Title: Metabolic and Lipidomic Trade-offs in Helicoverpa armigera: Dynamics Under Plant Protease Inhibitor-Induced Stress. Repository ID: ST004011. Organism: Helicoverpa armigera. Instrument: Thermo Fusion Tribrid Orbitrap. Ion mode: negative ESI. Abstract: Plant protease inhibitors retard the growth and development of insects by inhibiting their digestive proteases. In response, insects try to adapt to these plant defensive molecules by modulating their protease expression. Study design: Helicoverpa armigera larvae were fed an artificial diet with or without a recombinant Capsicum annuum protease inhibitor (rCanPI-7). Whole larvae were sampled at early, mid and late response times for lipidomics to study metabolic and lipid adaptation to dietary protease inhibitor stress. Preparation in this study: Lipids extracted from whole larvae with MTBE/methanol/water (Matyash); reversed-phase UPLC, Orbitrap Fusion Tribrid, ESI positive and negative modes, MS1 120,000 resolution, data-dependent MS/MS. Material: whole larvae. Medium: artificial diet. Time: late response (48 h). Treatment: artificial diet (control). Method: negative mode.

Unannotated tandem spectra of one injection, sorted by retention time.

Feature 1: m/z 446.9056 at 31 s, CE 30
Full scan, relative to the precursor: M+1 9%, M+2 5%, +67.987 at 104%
174.9559   100; 242.9436   8; 146.9608   4; 306.8769   3; 158.9783   2

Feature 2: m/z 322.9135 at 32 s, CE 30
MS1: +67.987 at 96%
186.9386   100; 186.9290   42; 102.9566   14; 140.9592   11; 109.9384   11

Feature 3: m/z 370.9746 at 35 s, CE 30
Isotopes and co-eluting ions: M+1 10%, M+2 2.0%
126.9047   100

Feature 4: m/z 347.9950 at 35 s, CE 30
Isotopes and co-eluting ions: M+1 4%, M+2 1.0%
126.9050   100

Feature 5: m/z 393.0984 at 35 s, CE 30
78.9589   100; 241.0119   31; 126.9049   22; 96.9695   21; 78.9187   8; 180.0663   5; 151.0398   4; 223.0012   4; 168.9895   3; 213.1239   3; 187.1082   3; 149.0455   2; 112.9851   2

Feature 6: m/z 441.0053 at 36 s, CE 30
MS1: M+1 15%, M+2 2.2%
126.9047   100

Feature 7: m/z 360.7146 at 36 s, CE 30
151.0399   100; 152.0432   96; 360.7146   81; 126.9049   76; 180.0666   6; 130.0873   6; 270.1463   4; 128.0352   4; 137.0195   3; 199.1084   3; 112.9856   3; 136.0164   2; 92.0265   2; 153.0448   2

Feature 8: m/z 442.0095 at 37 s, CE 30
128.0352   100; 126.9049   29

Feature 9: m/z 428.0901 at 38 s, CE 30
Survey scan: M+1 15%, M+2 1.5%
112.9854   100; 113.9887   14; 114.0558   12

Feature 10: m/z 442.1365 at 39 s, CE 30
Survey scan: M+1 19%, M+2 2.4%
128.0352   100; 126.9049   14; 145.0618   2

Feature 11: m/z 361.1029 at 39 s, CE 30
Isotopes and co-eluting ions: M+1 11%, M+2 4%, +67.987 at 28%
151.0399   100; 152.0432   38; 199.1087   35; 153.0443   35; 130.0873   15; 126.9048   15; 187.1088   12; 117.0192   10; 112.9856   9; 271.1299   8; 277.1191   6; 108.9017   5; 118.0505   5; 156.0664   5; 89.0240   5; 145.0617   4; 128.0351   4; 104.0351   4; 201.1132   4; 136.0166   3; 118.9304   3; 155.1077   3; 101.0241   3; 283.1302   3; 171.1026   3; 213.1245   3; 180.0665   2; 181.0703   2; 175.0245   2; 127.0511   2; 315.0771   2; 135.0299   2

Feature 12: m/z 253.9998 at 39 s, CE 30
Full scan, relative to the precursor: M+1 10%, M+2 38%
180.0665   100; 163.0400   29; 119.0500   9; 89.0243   6; 93.0345   5; 118.0505   4; 125.0717   3; 90.0277   3; 104.0349   2

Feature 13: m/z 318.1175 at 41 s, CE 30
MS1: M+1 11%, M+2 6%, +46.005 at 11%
112.9854   100; 148.8287   6; 148.8401   5; 122.0720   4; 150.0417   4; 89.0240   4; 166.0620   4; 148.8495   3; 188.0439   3; 148.8195   3; 168.0664   2; 148.8605   2; 130.0872   2; 128.0354   2

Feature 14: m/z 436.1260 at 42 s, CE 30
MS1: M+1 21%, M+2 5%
122.0246   100; 78.9587   2; 145.0613   2

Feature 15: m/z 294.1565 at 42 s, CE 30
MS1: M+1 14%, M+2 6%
89.0242   100; 130.0872   9; 204.1240   3

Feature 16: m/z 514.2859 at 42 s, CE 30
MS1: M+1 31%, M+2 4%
514.2844   100; 200.0926   1; 470.2989   1; 89.0241   1; 130.0872   1; 112.9849   1; 164.0713   1; 126.9046   1; 145.0614   1

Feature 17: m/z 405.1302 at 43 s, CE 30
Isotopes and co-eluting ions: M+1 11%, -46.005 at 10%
89.0243   100; 91.0285   21; 90.0277   17; 78.9590   4; 130.0869   4; 225.0534   3; 118.0507   2

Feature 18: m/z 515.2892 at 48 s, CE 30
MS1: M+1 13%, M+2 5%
515.2875   100; 201.1128   2; 112.9851   2; 154.0617   2; 329.2328   1; 431.1609   1; 89.0241   1; 391.4589   1; 468.4446   1; 245.7974   1; 220.0957   1; 165.1058   1

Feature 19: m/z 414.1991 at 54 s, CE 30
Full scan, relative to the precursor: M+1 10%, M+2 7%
330.2368   100; 329.2333   13; 171.1024   7; 84.0088   6; 212.1375   5; 230.1478   5; 172.1058   4; 211.1342   4; 229.1444   3

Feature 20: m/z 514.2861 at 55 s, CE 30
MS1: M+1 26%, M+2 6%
514.2841   100; 331.2492   35; 100.9334   12; 158.9754   9; 329.2328   6; 146.0451   5; 330.2359   5; 200.1288   2; 187.0857   2; 108.1054   2; 101.0984   2; 254.1569   2

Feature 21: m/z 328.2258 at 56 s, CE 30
328.2211   100; 210.1217   38; 171.1025   31; 172.1059   30; 198.1215   30; 292.2003   27; 310.2107   23; 209.1182   21; 197.1182   19; 186.1216   16; 202.1165   14; 185.1184   14; 201.1132   13; 129.0920   11; 156.1110   11; 155.1074   10; 137.0971   9; 138.1003   9; 228.1322   7; 130.0955   7; 248.2103   7; 200.1372   5; 199.1336   5; 212.1370   5; 127.1124   5; 240.1687   5; 125.0967   5; 157.0867   5; 196.1057   4; 274.1892   4; 183.1022   4; 166.1316   4; 141.0916   4; 99.0811   4; 99.9252   4; 214.1163   3

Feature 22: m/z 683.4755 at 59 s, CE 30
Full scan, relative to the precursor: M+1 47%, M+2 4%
329.2331   100; 351.2150   89; 353.2310   63; 331.2495   58; 330.2366   21; 193.0841   14; 352.2186   10; 233.1161   9; 221.1156   9; 251.1266   8; 223.0949   8; 154.0620   6; 619.7777   5; 117.9217   5; 173.1318   5; 101.0113   5; 577.6245   5; 667.7968   5; 219.1001   5; 256.8997   4; 301.9526   4; 131.0970   4

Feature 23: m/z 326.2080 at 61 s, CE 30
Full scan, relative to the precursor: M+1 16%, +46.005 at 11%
326.2053   100; 290.1843   45; 210.1217   44; 308.1941   38; 196.1063   35; 201.1130   26; 202.1165   25; 280.1999   23; 195.1022   22; 209.1184   21; 171.1022   19; 226.1165   16; 125.0968   15; 129.0919   15; 264.2049   14; 99.0811   11; 246.1945   9; 155.1084   8; 112.0844   8; 258.1787   8; 126.1001   8; 224.1362   8; 306.6973   7; 172.1059   6

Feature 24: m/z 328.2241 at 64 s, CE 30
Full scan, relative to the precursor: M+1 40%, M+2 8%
328.2210   100; 198.1217   45; 172.1059   37; 171.1026   34; 202.1164   34; 292.1997   30; 201.1132   27; 310.2103   25; 186.1216   25; 197.1183   25; 228.1324   20; 185.1180   17; 210.1216   17; 200.1381   14; 214.1162   13; 129.0918   11; 155.1074   10; 184.1056   10; 199.1337   9; 227.1289   9; 156.1106   9; 130.0950   8; 213.1130   8; 216.1320   8; 99.9253   8; 125.0968   8; 209.1181   8; 126.1002   7; 113.0967   7; 183.1021   7; 215.1284   6; 142.0949   6; 137.0967   5; 170.1262   5; 266.2193   5; 127.1127   5

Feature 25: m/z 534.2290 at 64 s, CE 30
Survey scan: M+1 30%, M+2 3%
100.9334   100; 158.9754   46

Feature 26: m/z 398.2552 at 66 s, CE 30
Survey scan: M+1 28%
330.2370   100; 352.2185   21; 314.2415   17; 194.0868   8; 221.8059   8; 252.1293   7; 133.8890   7

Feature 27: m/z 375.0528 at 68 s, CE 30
78.9589   100; 309.0406   75; 329.0470   73; 231.0127   72; 155.0142   63; 96.9922   38; 175.0205   38; 329.2329   33; 211.0062   19; 133.0128   14; 96.9694   13; 152.9837   12; 131.0167   11; 289.0341   9; 219.0807   8; 296.2279   8

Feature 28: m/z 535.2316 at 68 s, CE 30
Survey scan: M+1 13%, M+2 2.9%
100.9335   100; 101.9335   46; 158.9754   43; 159.9755   18; 123.0701   5; 78.8986   5; 165.9360   5; 353.2294   5; 382.8203   5; 87.0702   5; 494.9500   5

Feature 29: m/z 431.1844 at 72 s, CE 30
395.2440   100; 311.2227   83; 355.1678   43; 385.1801   32; 277.1813   11; 96.9694   10; 96.9603   10; 177.0774   9; 384.0885   8; 200.2069   8; 276.1559   8; 147.0146   8

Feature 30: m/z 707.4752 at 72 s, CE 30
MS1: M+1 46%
311.2226   100; 395.2443   67; 277.1804   9; 407.3415   6; 173.8218   6; 570.8361   6; 552.4210   6; 117.0395   6; 419.4831   6; 186.8532   6; 619.6397   5; 407.2719   5
